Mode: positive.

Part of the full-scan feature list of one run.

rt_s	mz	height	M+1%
24	385.133	3.0e3	-
24	441.113	2.9e3	-
24	361.187	2.5e3	-
24	192.161	1.4e4	9
24	267.062	3.5e3	-
24	186.114	3.4e3	-
24	405.214	3.3e3	-
24	172.133	2.6e3	-
24	192.032	8.3e3	8
24	146.027	8.2e3	-
24	145.051	6.1e3	-
24	199.188	4.3e3	-
25	131.930	5.8e3	-
25	207.986	3.2e3	-
25	613.169	2.9e3	-
25	136.932	1.6e4	-
25	169.037	6.9e3	-
25	172.957	6.5e3	-
25	118.086	4.4e3	-
25	223.965	3.5e3	-
25	115.958	2.9e3	-
26	265.023	7.5e3	14
26	185.117	5.9e3	-
26	193.931	5.1e3	-
26	204.998	3.7e3	-
26	174.954	2.7e3	-
26	266.892	2.5e3	-
26	218.154	8.8e3	-
26	316.996	2.5e3	-
26	203.224	1.4e4	-
26	161.982	5.3e3	-
27	272.068	3.8e3	-
27	130.525	2.9e3	-
27	129.138	4.6e3	-
27	353.095	4.0e3	27
27	112.111	3.0e3	-
27	233.915	2.4e3	-
27	179.991	3.0e3	-
27	195.970	1.3e4	-
27	307.914	2.3e3	-
28	365.112	4.1e3	-
28	188.176	3.2e3	-
28	126.992	2.8e3	-
28	218.983	9.4e3	-
28	223.965	3.4e3	-
28	308.094	2.6e3	-
28	270.952	3.4e3	-
29	232.013	3.0e3	-
29	266.888	2.8e3	-
29	255.945	3.7e3	-
29	236.999	2.7e3	-
29	261.908	2.4e3	-
30	112.978	3.9e3	-
30	182.985	3.5e3	-
30	151.036	4.0e3	-
30	241.979	2.4e3	-
31	192.034	7.8e3	-
31	142.977	6.2e3	-
31	123.040	4.4e3	-
31	346.112	2.4e3	-
31	152.056	9.3e3	-
31	146.028	8.1e3	-
31	159.969	6.7e3	-
31	136.061	6.0e3	-
31	274.093	3.5e3	-
31	141.002	1.7e4	-
31	273.957	1.4e4	-
31	77.038	1.2e4	-
31	88.022	8.7e3	-
31	217.068	2.8e3	-
32	160.134	8.2e3	10
32	202.039	7.0e3	-
32	174.039	4.6e3	-
32	527.157	3.7e3	-
32	145.035	7.4e3	-
32	212.984	6.4e3	-
32	515.145	1.2e4	16
32	186.112	7.1e3	-
32	509.161	4.5e3	-
32	196.983	3.6e3	-
33	113.035	1.2e4	-
33	596.170	1.1e4	45
33	192.159	1.1e4	-
33	346.039	6.5e3	-
33	187.026	5.3e3	-
33	295.071	3.8e3	-
33	362.010	3.8e3	-
33	251.045	3.5e3	-
33	361.182	3.4e3	-
33	327.054	2.4e3	-
33	324.058	8.7e3	-
33	353.013	4.4e3	-
33	261.057	3.2e3	-
33	211.035	3.2e3	-
33	85.511	2.6e3	-
33	414.978	2.6e3	-
33	443.004	2.5e3	-
33	178.986	2.5e3	-
33	294.012	2.4e3	-
33	226.961	1.7e4	-
33	309.049	1.6e4	8
33	241.000	1.6e4	-
33	136.024	1.6e4	-
33	252.988	1.5e4	-
33	119.019	1.4e4	-
33	203.046	1.3e4	-
33	375.012	6.9e3	-
33	424.993	6.4e3	14
33	318.998	6.1e3	-
33	173.012	5.8e3	-
33	343.016	5.5e3	-
33	244.968	4.3e3	-
33	160.019	4.2e3	-
33	387.046	4.1e3	-
33	270.996	4.1e3	-
33	146.997	3.9e3	-
33	249.046	3.8e3	-
33	180.543	3.8e3	-
33	185.028	3.7e3	-
33	293.071	3.2e3	-
33	371.067	3.0e3	-
33	101.008	2.6e3	-
33	502.989	2.4e3	-
33	432.935	2.4e3	-
33	144.103	2.4e3	-
34	315.024	7.5e3	-
34	154.035	6.7e3	-
34	441.110	6.7e3	20
34	145.049	6.5e3	-
34	316.989	5.0e3	-
34	459.010	4.8e3	-
34	267.979	4.5e3	-
34	677.197	3.2e3	29
34	213.000	3.0e3	-
34	172.045	2.8e3	-
34	248.010	2.4e3	-
34	393.001	7.5e3	12
34	158.507	5.8e3	-
34	183.008	5.2e3	-
34	260.047	5.1e3	-
34	174.003	5.0e3	-
34	191.980	4.9e3	-
34	365.005	4.9e3	-
34	408.973	3.0e3	-
34	354.937	2.9e3	-
34	158.504	6.8e3	-
34	167.510	5.8e3	-
34	377.028	4.2e3	-
34	230.004	3.7e3	-
34	96.045	3.7e3	-
34	482.911	2.3e3	-
34	302.970	1.0e4	9
34	320.978	3.8e3	-
34	362.010	3.6e3	-
35	265.023	1.8e4	-
35	237.992	1.0e4	-
35	193.003	1.3e4	-
35	308.089	1.2e4	-
35	120.020	2.7e3	-
35	137.320	1.3e4	-
35	160.030	8.2e3	-
35	295.065	8.2e3	14
35	205.021	7.9e3	-
35	272.967	7.2e3	-
35	117.519	5.3e3	-
35	222.007	4.4e3	-
35	108.514	3.4e3	-
35	357.037	2.7e3	-
35	408.996	2.5e3	-
36	185.115	2.9e3	-
36	374.028	2.8e3	-
36	317.982	2.4e3	-
37	166.072	2.6e3	-
37	343.162	3.1e3	16
37	184.002	2.7e3	-
38	131.930	2.4e3	-
38	229.155	1.8e4	15
38	172.956	2.8e3	-
39	139.988	4.5e3	-
39	184.005	3.1e3	-
39	150.077	3.9e3	-
39	241.976	2.8e3	-
39	282.119	1.1e4	11
39	154.990	5.9e3	-
39	218.977	4.2e3	-
39	187.056	2.6e3	-
40	405.208	4.5e3	-
40	307.587	4.4e3	-
40	428.285	2.7e3	25
40	345.029	2.7e3	-
40	128.951	1.9e4	-
40	136.014	7.6e3	-
40	158.154	5.7e3	13
40	165.046	5.2e3	-
40	278.020	3.1e3	-
40	250.093	2.4e3	-
41	130.050	7.3e3	-
41	232.013	3.4e3	-
41	223.032	2.8e3	-
41	290.135	2.7e3	-
